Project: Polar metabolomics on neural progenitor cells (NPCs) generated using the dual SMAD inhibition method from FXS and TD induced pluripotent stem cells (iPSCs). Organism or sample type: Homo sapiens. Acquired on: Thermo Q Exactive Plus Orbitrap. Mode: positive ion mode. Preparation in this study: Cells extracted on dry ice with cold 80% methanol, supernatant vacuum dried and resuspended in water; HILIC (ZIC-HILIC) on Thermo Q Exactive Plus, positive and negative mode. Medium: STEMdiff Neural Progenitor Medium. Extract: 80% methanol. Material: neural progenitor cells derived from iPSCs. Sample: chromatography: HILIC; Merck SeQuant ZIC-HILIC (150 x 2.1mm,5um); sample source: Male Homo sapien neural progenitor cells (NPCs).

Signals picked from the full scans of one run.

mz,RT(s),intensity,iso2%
448.180,147,2.1e5,-
370.203,147,2.0e5,-
330.191,147,1.7e5,-
425.104,147,1.7e5,-
182.190,147,1.5e5,-
133.101,147,1.4e5,-
326.378,149,2.0e5,-
358.207,150,2.8e5,-
754.536,150,2.1e5,-
516.427,155,1.4e5,-
158.118,155,6.4e4,-
730.573,156,9.8e4,-
129.066,156,7.8e4,-
211.180,157,1.5e5,-
138.055,157,6.1e4,-
198.053,159,3.5e5,-
222.053,159,2.3e5,-
235.111,159,1.0e5,-
112.076,159,7.2e4,-
190.053,160,2.1e5,-
170.096,160,1.5e5,-
162.058,162,1.4e5,-
132.089,162,1.2e5,-
338.341,162,7.7e4,-
99.075,162,7.0e4,-
232.076,162,6.6e4,-
312.167,163,8.2e4,-
153.102,163,6.9e4,-
256.175,163,6.0e4,-
290.165,165,1.5e5,-
223.119,165,1.0e5,-
533.443,165,9.7e4,-
293.295,165,6.5e4,-
186.112,165,5.7e4,-
206.067,165,5.6e4,-
240.268,166,1.2e5,-
362.369,167,4.2e5,-
231.120,167,1.9e5,-
380.241,167,1.7e5,-
762.889,167,7.7e4,-
